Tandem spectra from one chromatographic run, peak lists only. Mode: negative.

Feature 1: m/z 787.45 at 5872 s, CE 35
(279.33 3)  (295.29 3)  (441.41 4)  (454.46 7)  (455.44 15)  (456.21 100)  (457.29 50)  (748.51 6)  (749.42 3)  (750.35 10)  (751.58 9)

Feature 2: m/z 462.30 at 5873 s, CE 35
(140.03 4)  (196.01 58)  (197.03 8)  (265.37 9)  (266.35 2)  (401.35 42)  (402.47 22)  (403.38 100)  (419.37 4)  (445.36 10)  (446.28 3)  (447.36 14)  (448.38 5)

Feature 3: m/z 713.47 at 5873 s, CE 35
(280.40 10)  (281.33 38)  (293.36 18)  (295.33 10)  (311.22 4)  (357.17 5)  (387.41 3)  (415.34 3)  (431.26 7)  (449.48 6)  (459.17 6)  (518.46 3)  (601.43 7)  (647.55 9)  (667.26 7)  (677.30 7)  (694.84 12)  (695.62 100)

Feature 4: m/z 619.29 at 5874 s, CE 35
(223.02 4)  (241.03 23)  (259.33 11)  (303.33 100)  (315.15 42)  (436.52 2)  (439.33 52)

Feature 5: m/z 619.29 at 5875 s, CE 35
(223.11 3)  (241.04 32)  (259.22 10)  (260.31 4)  (303.26 100)  (304.30 17)  (315.08 45)  (333.20 3)  (439.24 41)  (440.34 7)

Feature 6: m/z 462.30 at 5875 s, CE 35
(140.06 8)  (153.07 3)  (196.00 98)  (208.93 2)  (265.30 30)  (401.30 100)  (418.63 2)  (419.42 2)  (443.45 4)  (445.50 6)  (447.45 10)

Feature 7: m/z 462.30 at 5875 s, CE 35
(195.98 3)  (403.33 100)  (404.42 2)  (421.41 3)  (447.46 3)

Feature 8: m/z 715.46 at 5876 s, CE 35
(253.05 15)  (281.38 25)  (282.43 19)  (293.29 11)  (329.33 5)  (357.18 12)  (432.16 8)  (503.34 8)  (555.58 7)  (625.77 6)  (641.84 6)  (642.60 5)  (659.81 6)  (669.18 19)  (671.64 15)  (680.36 5)  (696.55 100)  (697.51 35)

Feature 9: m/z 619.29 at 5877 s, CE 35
(241.03 26)  (259.21 9)  (303.30 100)  (315.16 41)  (333.22 3)  (439.33 46)

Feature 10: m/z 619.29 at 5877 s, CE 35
(223.01 4)  (241.08 27)  (242.09 3)  (259.27 9)  (260.32 3)  (303.27 100)  (304.29 24)  (315.14 52)  (316.14 4)  (333.18 3)  (439.25 51)  (440.28 11)

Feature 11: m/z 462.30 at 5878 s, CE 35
(139.96 7)  (196.00 100)  (265.35 29)  (401.27 98)  (402.28 3)  (419.39 3)  (425.60 3)  (426.33 7)  (444.39 2)  (445.54 5)  (447.40 10)

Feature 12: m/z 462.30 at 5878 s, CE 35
(140.01 2)  (196.03 3)  (403.34 100)  (404.47 3)  (420.31 4)  (421.34 2)  (447.34 3)

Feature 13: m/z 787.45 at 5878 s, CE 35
(454.23 10)  (455.21 11)  (456.23 100)  (457.22 22)  (748.51 5)  (749.64 4)  (750.56 9)  (751.55 6)

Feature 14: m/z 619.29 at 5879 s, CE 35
(223.11 3)  (240.99 26)  (259.28 10)  (303.28 100)  (315.17 42)  (436.45 2)  (439.33 49)

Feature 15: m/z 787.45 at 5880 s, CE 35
(441.29 4)  (454.26 9)  (455.50 18)  (456.26 100)  (457.30 21)  (748.54 4)  (749.56 5)  (750.60 9)  (751.45 5)

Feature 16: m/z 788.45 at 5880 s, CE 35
(279.33 61)  (329.30 31)  (441.12 3)  (454.21 4)  (455.39 17)  (456.23 81)  (457.24 100)  (458.23 64)  (508.35 3)  (526.29 9)  (749.55 10)  (750.53 17)  (751.53 11)  (752.63 5)

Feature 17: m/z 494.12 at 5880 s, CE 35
(436.40 18)  (455.42 36)  (456.27 100)  (457.25 66)  (458.21 71)  (475.43 4)  (477.34 3)  (479.27 7)

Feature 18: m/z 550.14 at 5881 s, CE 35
(201.83 16)  (219.90 58)  (454.19 100)  (464.38 2)  (504.46 4)  (506.27 3)  (511.47 2)  (513.64 3)  (514.28 28)  (531.63 3)

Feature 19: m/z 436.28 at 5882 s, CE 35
(139.95 8)  (152.86 3)  (196.04 100)  (239.14 9)  (393.40 7)  (417.35 4)

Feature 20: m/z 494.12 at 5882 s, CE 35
(436.36 6)  (455.42 33)  (456.26 100)  (457.22 59)  (458.22 68)  (479.26 7)

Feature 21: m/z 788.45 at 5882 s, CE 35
(279.35 25)  (329.38 14)  (442.17 2)  (443.18 3)  (454.24 5)  (455.40 14)  (456.24 86)  (457.18 100)  (458.21 59)  (508.49 2)  (526.41 5)  (749.53 12)  (750.56 16)  (751.58 14)  (752.53 7)

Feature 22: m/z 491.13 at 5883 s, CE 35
(452.44 2)  (454.23 100)  (455.21 50)  (456.32 4)

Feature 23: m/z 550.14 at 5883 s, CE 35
(201.91 22)  (219.87 73)  (454.17 100)  (504.31 3)  (505.26 5)  (506.32 9)  (513.22 2)  (514.23 33)  (532.18 6)

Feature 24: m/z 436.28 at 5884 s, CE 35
(140.00 2)  (152.88 3)  (195.95 100)  (239.32 12)  (375.23 2)  (393.30 7)

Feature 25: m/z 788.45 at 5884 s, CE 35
(279.29 50)  (329.36 32)  (441.33 2)  (442.14 3)  (443.08 3)  (454.25 8)  (455.34 14)  (456.22 100)  (457.22 99)  (458.21 69)  (476.19 3)  (508.44 3)  (526.35 10)  (742.50 2)  (749.48 11)  (750.51 15)  (751.59 15)  (752.65 6)

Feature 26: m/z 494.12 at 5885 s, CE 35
(436.39 15)  (455.17 18)  (456.20 100)  (457.36 53)  (458.23 57)  (479.44 4)

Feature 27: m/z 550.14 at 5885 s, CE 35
(201.77 15)  (219.81 66)  (454.25 100)  (464.36 4)  (465.56 3)  (495.43 3)  (504.33 3)  (505.70 3)  (506.44 9)  (512.12 2)  (513.53 5)  (514.24 27)  (531.40 2)

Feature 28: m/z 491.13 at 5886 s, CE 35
(454.20 100)  (455.20 36)

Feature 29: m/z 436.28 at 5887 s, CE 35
(139.96 6)  (152.95 3)  (196.09 100)  (239.23 15)  (393.38 8)  (400.31 2)  (417.41 2)

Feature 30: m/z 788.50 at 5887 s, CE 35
(279.24 44)  (329.36 23)  (443.25 4)  (454.32 2)  (455.41 14)  (456.23 95)  (457.23 100)  (458.20 75)  (508.40 3)  (526.34 10)  (742.57 3)  (749.44 10)  (750.51 12)  (751.55 14)  (752.63 9)  (769.81 2)

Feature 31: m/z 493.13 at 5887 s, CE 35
(295.36 3)  (454.27 48)  (455.29 42)  (456.25 100)  (457.21 75)

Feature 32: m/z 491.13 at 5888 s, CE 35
(452.26 2)  (454.23 100)  (455.24 42)  (456.22 2)

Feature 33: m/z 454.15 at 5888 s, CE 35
(200.81 100)  (215.88 3)  (218.89 2)  (257.07 3)  (407.35 19)  (408.47 6)  (418.25 2)  (419.29 9)  (436.26 3)  (439.24 27)

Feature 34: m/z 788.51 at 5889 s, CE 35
(279.28 74)  (329.37 44)  (441.38 2)  (443.37 4)  (454.31 6)  (455.30 7)  (456.22 81)  (457.24 100)  (458.22 94)  (476.42 6)  (508.50 9)  (526.39 14)  (742.58 4)  (749.50 9)  (750.58 22)  (751.45 10)  (752.56 10)

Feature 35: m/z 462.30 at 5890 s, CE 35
(403.30 100)  (404.38 7)  (420.39 5)  (447.36 4)

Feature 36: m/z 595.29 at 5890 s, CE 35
(241.10 27)  (279.25 100)  (315.12 30)  (332.92 2)  (415.34 33)  (527.25 3)  (532.55 3)  (539.54 4)  (549.16 2)  (557.45 2)  (559.38 6)  (560.30 5)  (576.87 7)  (577.76 3)

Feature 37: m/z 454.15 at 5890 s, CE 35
(200.81 100)  (201.84 4)  (216.02 4)  (368.98 3)  (407.39 17)  (408.47 6)  (417.37 4)  (418.36 3)  (419.42 11)  (439.32 26)

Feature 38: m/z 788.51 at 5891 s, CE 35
(279.25 100)  (280.31 17)  (329.30 60)  (330.42 14)  (455.53 9)  (456.24 22)  (457.24 24)  (458.19 91)  (459.30 30)  (476.25 4)  (508.49 6)  (509.35 3)  (526.35 23)  (527.43 3)  (731.59 3)  (750.53 11)  (751.55 11)  (753.62 4)

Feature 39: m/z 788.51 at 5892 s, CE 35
(279.22 100)  (293.45 2)  (329.21 72)  (441.22 3)  (443.32 3)  (455.23 11)  (456.26 79)  (457.24 82)  (458.28 82)  (465.45 4)  (476.47 5)  (508.34 8)  (526.41 20)  (749.50 7)  (750.61 13)  (751.52 9)  (752.54 9)

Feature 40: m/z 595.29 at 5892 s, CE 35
(223.00 3)  (241.09 36)  (264.98 2)  (279.24 100)  (280.24 3)  (315.15 30)  (333.14 2)  (415.34 51)  (531.13 4)  (537.38 3)  (541.37 3)  (559.24 4)  (577.60 8)

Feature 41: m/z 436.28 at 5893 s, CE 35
(140.03 4)  (153.02 2)  (196.00 100)  (197.10 7)  (239.25 10)  (393.29 6)

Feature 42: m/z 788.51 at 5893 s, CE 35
(279.24 100)  (280.26 16)  (311.31 4)  (329.30 61)  (330.32 8)  (456.28 10)  (457.45 18)  (458.22 30)  (459.25 16)  (465.18 4)  (476.31 4)  (508.49 14)  (526.45 21)  (527.41 4)  (750.61 3)  (751.37 10)  (753.53 3)  (771.07 3)

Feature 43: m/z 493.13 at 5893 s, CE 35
(267.30 2)  (295.36 5)  (296.32 3)  (448.26 4)  (449.51 3)  (454.23 38)  (455.27 54)  (456.21 81)  (457.23 100)  (458.35 7)  (475.32 14)

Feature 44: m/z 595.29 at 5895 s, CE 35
(223.09 5)  (241.10 32)  (279.24 100)  (315.16 35)  (415.22 45)  (450.33 2)  (505.60 2)  (541.56 3)  (549.16 5)  (559.26 7)  (577.42 7)  (578.54 2)

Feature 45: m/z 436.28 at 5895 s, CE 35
(139.98 3)  (152.94 2)  (195.99 100)  (196.97 7)  (239.25 12)  (393.30 8)  (394.40 2)

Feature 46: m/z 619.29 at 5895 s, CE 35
(241.04 41)  (242.00 11)  (243.02 6)  (259.59 11)  (260.33 9)  (303.31 68)  (304.35 100)  (305.29 15)  (315.08 52)  (316.21 22)  (334.12 3)  (439.37 39)  (440.27 68)  (441.28 12)  (577.18 3)  (585.11 4)  (602.83 4)  (603.50 8)

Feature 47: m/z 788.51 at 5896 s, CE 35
(229.32 4)  (279.23 100)  (280.23 16)  (329.28 72)  (330.35 11)  (456.31 3)  (457.33 14)  (458.23 36)  (459.28 10)  (476.48 5)  (508.50 14)  (526.34 29)  (527.54 3)  (688.69 2)  (751.75 3)  (752.48 4)  (753.28 2)

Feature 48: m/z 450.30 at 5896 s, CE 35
(140.00 12)  (153.10 3)  (196.08 100)  (251.42 5)  (253.42 24)  (308.32 3)  (389.32 96)  (390.27 4)  (391.42 2)  (405.46 6)  (406.46 2)  (407.23 8)  (412.16 2)  (414.28 4)  (431.46 5)  (432.32 10)  (434.15 2)

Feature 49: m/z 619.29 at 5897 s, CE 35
(223.07 5)  (241.01 25)  (259.38 8)  (260.39 2)  (303.26 100)  (304.27 24)  (315.08 47)  (316.03 5)  (333.17 4)  (439.25 48)  (440.31 9)  (457.41 4)  (574.27 3)

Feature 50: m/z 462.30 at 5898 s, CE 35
(140.01 4)  (164.77 3)  (196.06 100)  (263.30 2)  (265.38 19)  (401.30 98)  (402.37 3)  (418.20 5)  (419.48 4)  (424.12 2)  (426.08 9)  (443.47 3)  (444.34 4)  (445.26 9)  (446.68 5)  (447.42 18)

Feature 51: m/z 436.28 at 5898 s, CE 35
(139.99 4)  (152.94 3)  (195.98 100)  (197.07 6)  (239.20 10)  (240.25 2)  (393.30 11)

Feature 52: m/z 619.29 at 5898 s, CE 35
(222.99 7)  (223.87 3)  (241.01 28)  (242.10 12)  (243.18 5)  (259.27 5)  (260.41 12)  (303.36 72)  (304.30 100)  (305.35 19)  (315.08 50)  (316.10 21)  (333.01 3)  (439.23 22)  (440.31 51)  (441.24 9)  (575.05 8)  (603.55 5)

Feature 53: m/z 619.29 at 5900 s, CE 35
(223.08 3)  (241.09 20)  (259.24 11)  (303.29 100)  (315.12 36)  (333.16 2)  (436.42 3)  (439.32 45)

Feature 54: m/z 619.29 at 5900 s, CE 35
(205.22 2)  (223.10 5)  (241.05 31)  (259.26 16)  (260.31 4)  (303.30 100)  (304.28 21)  (315.17 53)  (316.11 4)  (333.17 2)  (439.26 56)  (440.33 11)

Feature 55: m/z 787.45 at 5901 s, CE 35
(441.15 3)  (454.23 11)  (455.37 15)  (456.24 100)  (457.23 26)  (748.46 6)  (749.54 5)  (750.55 8)  (751.72 5)

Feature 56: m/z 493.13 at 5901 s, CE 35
(454.20 40)  (455.24 43)  (456.25 100)  (457.23 84)  (475.30 5)

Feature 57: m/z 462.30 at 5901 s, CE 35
(139.98 8)  (164.81 2)  (196.02 100)  (265.35 27)  (391.50 2)  (401.35 97)  (402.30 3)  (416.20 2)  (417.45 4)  (425.54 4)  (426.32 4)  (431.87 2)  (443.17 5)  (444.47 7)  (445.47 10)  (447.47 21)

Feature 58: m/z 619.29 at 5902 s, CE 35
(223.04 2)  (241.06 21)  (259.30 9)  (303.26 100)  (315.15 28)  (333.24 2)  (439.30 39)

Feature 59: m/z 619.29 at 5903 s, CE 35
(223.04 2)  (241.00 27)  (242.07 2)  (259.35 9)  (260.32 2)  (303.28 100)  (304.38 16)  (315.16 43)  (316.10 4)  (439.27 51)  (440.30 11)  (457.41 2)

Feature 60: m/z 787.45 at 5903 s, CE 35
(441.23 2)  (454.25 9)  (455.38 15)  (456.24 100)  (457.21 39)  (748.65 6)  (749.60 8)  (750.59 8)  (751.63 8)

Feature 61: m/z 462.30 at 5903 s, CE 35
(139.96 9)  (195.95 100)  (265.33 21)  (401.39 84)  (418.47 3)  (419.22 8)  (443.54 2)  (445.42 18)  (447.35 24)

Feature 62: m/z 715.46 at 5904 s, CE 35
(281.02 12)  (282.14 16)  (283.17 8)  (293.22 16)  (297.40 7)  (377.18 6)  (447.55 9)  (499.42 9)  (585.49 6)  (602.51 11)  (648.53 10)  (659.39 13)  (669.32 27)  (671.47 12)  (680.03 5)  (696.61 100)  (697.56 41)  (699.64 10)

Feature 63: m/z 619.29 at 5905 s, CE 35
(223.05 3)  (241.03 28)  (259.31 11)  (303.26 100)  (315.15 48)  (436.46 4)  (439.26 45)

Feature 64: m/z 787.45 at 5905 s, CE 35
(441.27 3)  (454.27 11)  (455.40 15)  (456.21 100)  (457.30 26)  (748.55 8)  (749.49 4)  (750.50 10)  (751.51 7)

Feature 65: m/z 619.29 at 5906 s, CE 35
(223.09 8)  (241.03 28)  (242.10 7)  (243.13 3)  (259.20 7)  (260.22 10)  (303.24 48)  (304.25 100)  (305.33 13)  (315.06 39)  (316.17 30)  (317.02 4)  (439.26 20)  (440.32 60)  (441.40 12)  (575.20 5)  (585.12 5)  (603.44 3)

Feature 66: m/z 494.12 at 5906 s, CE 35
(436.35 37)  (455.20 23)  (456.25 100)  (457.25 39)  (458.23 64)  (475.49 2)  (477.45 3)  (479.32 3)

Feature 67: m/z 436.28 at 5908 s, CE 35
(140.01 7)  (153.02 4)  (195.96 100)  (239.29 12)  (393.35 8)  (417.44 2)

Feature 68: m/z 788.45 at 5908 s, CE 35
(279.32 39)  (329.36 32)  (442.44 2)  (454.36 7)  (455.37 13)  (456.25 78)  (457.25 100)  (458.25 76)  (476.44 3)  (508.27 5)  (526.53 10)  (749.71 8)  (750.64 10)  (751.55 13)  (752.61 11)

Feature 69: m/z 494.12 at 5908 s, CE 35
(436.45 56)  (455.21 18)  (456.27 100)  (457.26 36)  (458.22 63)  (475.61 6)  (477.40 3)  (479.26 8)

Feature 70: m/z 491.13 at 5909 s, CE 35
(454.21 100)  (455.25 87)  (456.28 12)

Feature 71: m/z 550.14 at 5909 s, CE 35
(201.86 13)  (204.97 2)  (219.94 57)  (379.18 2)  (454.32 100)  (465.39 5)  (469.41 2)  (487.52 2)  (492.35 2)  (496.55 2)  (506.07 5)  (507.34 4)  (512.09 7)  (513.59 4)  (514.37 39)  (531.31 4)  (532.28 4)

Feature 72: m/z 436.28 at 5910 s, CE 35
(140.01 3)  (152.97 3)  (195.98 100)  (239.22 14)  (393.33 7)

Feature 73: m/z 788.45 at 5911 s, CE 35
(279.40 34)  (293.20 3)  (329.32 25)  (441.19 3)  (442.16 2)  (443.28 3)  (454.25 7)  (455.39 15)  (456.23 100)  (457.21 91)  (458.32 55)  (508.33 2)  (526.31 6)  (742.54 2)  (749.64 12)  (750.66 8)  (751.57 12)  (752.68 6)

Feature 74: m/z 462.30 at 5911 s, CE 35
(140.02 3)  (196.01 3)  (403.35 100)  (404.29 5)  (420.35 4)  (421.43 4)  (427.98 3)  (445.29 2)  (446.19 5)  (447.38 4)  (449.52 3)

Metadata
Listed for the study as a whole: food metagenome, blank sample
Instrument: LTQ-FT (Thermo Fisher Scientific)
Run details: organism: food metagenome; food: Pork hum
Project: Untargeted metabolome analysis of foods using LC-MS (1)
